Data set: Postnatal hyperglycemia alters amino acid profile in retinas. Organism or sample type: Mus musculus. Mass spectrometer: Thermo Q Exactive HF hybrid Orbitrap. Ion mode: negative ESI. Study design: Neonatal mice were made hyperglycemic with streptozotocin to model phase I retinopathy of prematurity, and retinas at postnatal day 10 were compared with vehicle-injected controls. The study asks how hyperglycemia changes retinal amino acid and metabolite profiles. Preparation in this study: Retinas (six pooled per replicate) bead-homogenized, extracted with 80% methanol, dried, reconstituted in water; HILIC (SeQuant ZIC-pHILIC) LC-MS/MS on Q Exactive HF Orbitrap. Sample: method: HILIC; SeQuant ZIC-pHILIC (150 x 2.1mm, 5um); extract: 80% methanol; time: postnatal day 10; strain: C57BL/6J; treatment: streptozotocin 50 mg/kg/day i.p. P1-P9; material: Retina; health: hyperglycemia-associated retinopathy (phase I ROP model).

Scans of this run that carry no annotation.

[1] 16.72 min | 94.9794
m (5–25 %): 94.979
vs (> 60 %): 76.969

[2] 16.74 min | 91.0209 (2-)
w (≤ 5 %): 75.961
m (5–25 %): 59.966 91.021
s (25–60 %): 93.000
vs (> 60 %): 74.990

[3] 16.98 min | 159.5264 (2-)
m (5–25 %): 84.044 102.055 128.035 146.045 154.051 303.410
s (25–60 %): 86.023 111.008 172.061
vs (> 60 %): 59.013

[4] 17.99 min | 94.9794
s (25–60 %): 94.979
vs (> 60 %): 76.969

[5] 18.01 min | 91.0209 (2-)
w (≤ 5 %): 75.961
m (5–25 %): 59.966 91.021
s (25–60 %): 93.000
vs (> 60 %): 74.990

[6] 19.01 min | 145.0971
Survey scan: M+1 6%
w (≤ 5 %): 86.047 95.860 97.077
vs (> 60 %): 145.097

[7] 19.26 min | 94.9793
s (25–60 %): 94.979
vs (> 60 %): 76.969

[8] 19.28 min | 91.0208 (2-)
m (5–25 %): 59.966 75.961 91.021
s (25–60 %): 93.000
vs (> 60 %): 74.989

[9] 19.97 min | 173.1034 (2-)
w (≤ 5 %): 156.077
m (5–25 %): 173.104
vs (> 60 %): 131.081

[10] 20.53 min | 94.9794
s (25–60 %): 94.979
vs (> 60 %): 76.969

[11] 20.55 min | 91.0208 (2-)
m (5–25 %): 59.966 75.961 91.021
s (25–60 %): 93.000
vs (> 60 %): 74.990

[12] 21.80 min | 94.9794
s (25–60 %): 94.979
vs (> 60 %): 76.969

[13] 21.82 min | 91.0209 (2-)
m (5–25 %): 59.966 75.961 91.021
s (25–60 %): 93.000
vs (> 60 %): 74.990

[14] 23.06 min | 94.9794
s (25–60 %): 94.980
vs (> 60 %): 76.969

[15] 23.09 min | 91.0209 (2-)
m (5–25 %): 59.966 75.961 91.021
s (25–60 %): 93.000
vs (> 60 %): 74.990

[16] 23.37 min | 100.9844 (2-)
m (5–25 %): 50.100 50.399 50.529 56.568 62.773 67.385
s (25–60 %): 60.992
vs (> 60 %): 56.995

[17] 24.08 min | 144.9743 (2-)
s (25–60 %): 50.412 67.497 97.492 108.526
vs (> 60 %): 56.995

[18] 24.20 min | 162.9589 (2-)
w (≤ 5 %): 100.567
m (5–25 %): 162.959 166.956 184.967
s (25–60 %): 122.966 140.977
vs (> 60 %): 56.995

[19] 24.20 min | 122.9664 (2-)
m (5–25 %): 54.238 95.234
vs (> 60 %): 56.994 59.984

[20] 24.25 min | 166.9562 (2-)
m (5–25 %): 59.984 63.366 83.859 171.725
s (25–60 %): 56.995 60.992 166.956 184.967
vs (> 60 %): 122.966 140.977

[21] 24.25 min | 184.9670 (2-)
m (5–25 %): 66.808 71.532 162.144
s (25–60 %): 56.994 60.992 78.292 166.956 184.967
vs (> 60 %): 122.966 140.977

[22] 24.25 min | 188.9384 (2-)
w (≤ 5 %): 56.549 77.245 100.679 162.960 192.660
s (25–60 %): 59.984 206.949
vs (> 60 %): 56.995 188.939

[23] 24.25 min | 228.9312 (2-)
w (≤ 5 %): 215.033
m (5–25 %): 59.984 215.058 228.931
s (25–60 %): 56.995 206.949
vs (> 60 %): 188.939

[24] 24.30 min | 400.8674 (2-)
w (≤ 5 %): 59.984 356.905
m (5–25 %): 56.995 188.938 206.949 212.184 212.211 294.904 312.914
vs (> 60 %): 400.868

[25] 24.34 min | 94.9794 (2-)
s (25–60 %): 94.979
vs (> 60 %): 76.969

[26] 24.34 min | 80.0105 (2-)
vs (> 60 %): 51.091 56.626 60.337 63.088 66.736 75.874 85.476 99.371

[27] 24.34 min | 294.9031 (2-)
w (≤ 5 %): 303.448
m (5–25 %): 213.591 250.940
s (25–60 %): 56.995 59.984 206.949 294.903 312.914
vs (> 60 %): 188.939

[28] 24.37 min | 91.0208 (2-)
w (≤ 5 %): 75.961
m (5–25 %): 59.966 91.021
s (25–60 %): 93.000
vs (> 60 %): 74.990

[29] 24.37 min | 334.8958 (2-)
m (5–25 %): 59.984 188.939 206.950 212.956 212.982 356.905
s (25–60 %): 56.995 294.903 312.915
vs (> 60 %): 334.896

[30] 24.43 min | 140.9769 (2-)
vs (> 60 %): 57.406 62.722 69.836 78.293 96.450 133.888

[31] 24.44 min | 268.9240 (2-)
w (≤ 5 %): 250.940
m (5–25 %): 59.984 206.949 215.752 268.924
s (25–60 %): 56.995 188.939 272.922
vs (> 60 %): 228.931

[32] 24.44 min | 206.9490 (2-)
w (≤ 5 %): 87.204 135.033 157.126
m (5–25 %): 59.984 214.026
s (25–60 %): 56.995 162.959 206.949 214.000
vs (> 60 %): 188.939

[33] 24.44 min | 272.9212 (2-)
m (5–25 %): 56.995 59.984 81.514 123.084 146.453 272.922
s (25–60 %): 188.939 206.949
vs (> 60 %): 214.002 228.931

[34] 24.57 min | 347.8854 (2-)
m (5–25 %): 506.834
s (25–60 %): 56.995 59.984 206.949 294.903 312.914
vs (> 60 %): 188.939 212.798 347.886 400.868

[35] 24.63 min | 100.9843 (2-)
s (25–60 %): 60.992
vs (> 60 %): 56.995

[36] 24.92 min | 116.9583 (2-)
m (5–25 %): 69.836 72.969 78.611 104.009 120.973
vs (> 60 %): 60.992

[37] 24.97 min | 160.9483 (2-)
w (≤ 5 %): 78.292 160.948
m (5–25 %): 116.959
s (25–60 %): 72.969
vs (> 60 %): 60.992

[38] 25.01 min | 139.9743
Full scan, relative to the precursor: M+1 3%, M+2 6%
vs (> 60 %): 51.307 51.905 58.551 78.020 78.290 92.344 95.991 107.742

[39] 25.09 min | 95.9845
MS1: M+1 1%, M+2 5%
m (5–25 %): 62.488 93.486
vs (> 60 %): 77.969

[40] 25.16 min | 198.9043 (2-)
w (≤ 5 %): 59.984
m (5–25 %): 172.925 198.905 214.838
s (25–60 %): 154.914
vs (> 60 %): 60.992

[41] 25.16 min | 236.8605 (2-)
w (≤ 5 %): 95.984 130.938 214.814 214.840 254.872
m (5–25 %): 60.992
s (25–60 %): 59.984 72.969
vs (> 60 %): 236.861

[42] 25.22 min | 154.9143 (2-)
m (5–25 %): 50.856 51.085 54.998 56.586 56.634 60.992 73.408 82.396
vs (> 60 %): 59.984 72.969

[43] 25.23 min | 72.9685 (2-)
vs (> 60 %): 50.819 53.372 59.147 84.435

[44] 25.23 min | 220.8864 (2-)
w (≤ 5 %): 51.307 60.992 191.775 215.297 238.898
m (5–25 %): 72.969 215.271
s (25–60 %): 56.995 59.984
vs (> 60 %): 220.887

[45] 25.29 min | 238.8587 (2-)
w (≤ 5 %): 69.225 130.938 132.936 256.871
m (5–25 %): 60.992 74.967 213.538
s (25–60 %): 59.984 72.969
vs (> 60 %): 238.859

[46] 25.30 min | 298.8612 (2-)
w (≤ 5 %): 60.992 157.130
m (5–25 %): 59.984 72.969 212.936 254.871
s (25–60 %): 212.961
vs (> 60 %): 236.861

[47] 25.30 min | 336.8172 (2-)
w (≤ 5 %): 217.031 217.056 254.871
m (5–25 %): 59.984 72.969 292.828 336.818
vs (> 60 %): 236.861

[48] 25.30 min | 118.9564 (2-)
m (5–25 %): 59.236 62.996 85.035 91.068 93.646 101.135 108.950
s (25–60 %): 74.966
vs (> 60 %): 60.992

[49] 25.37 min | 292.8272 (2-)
w (≤ 5 %): 254.871
m (5–25 %): 59.984 72.969
vs (> 60 %): 236.861

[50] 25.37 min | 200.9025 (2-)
w (≤ 5 %): 59.984 71.221 112.899 113.860
m (5–25 %): 138.940 174.923 200.902 217.689
s (25–60 %): 156.913
vs (> 60 %): 60.992

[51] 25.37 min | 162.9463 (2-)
w (≤ 5 %): 56.209 62.996 146.863 149.699 183.128
m (5–25 %): 72.968 88.387 118.957
s (25–60 %): 74.967
vs (> 60 %): 60.992

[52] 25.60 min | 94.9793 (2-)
s (25–60 %): 94.979
vs (> 60 %): 76.969

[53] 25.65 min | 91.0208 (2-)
m (5–25 %): 59.966 75.961 91.021
s (25–60 %): 93.000
vs (> 60 %): 74.990

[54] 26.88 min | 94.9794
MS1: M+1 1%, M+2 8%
m (5–25 %): 94.979
vs (> 60 %): 76.969

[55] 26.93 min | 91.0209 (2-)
m (5–25 %): 59.966 75.961 91.021
s (25–60 %): 93.000
vs (> 60 %): 74.990

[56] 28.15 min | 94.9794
w (≤ 5 %): 58.971
s (25–60 %): 94.980
vs (> 60 %): 76.969

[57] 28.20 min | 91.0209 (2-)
m (5–25 %): 59.966 75.961 91.021
s (25–60 %): 93.000
vs (> 60 %): 74.990

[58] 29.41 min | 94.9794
s (25–60 %): 94.979
vs (> 60 %): 76.969

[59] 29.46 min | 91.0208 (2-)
m (5–25 %): 59.966 75.961 91.021
s (25–60 %): 93.000
vs (> 60 %): 74.990
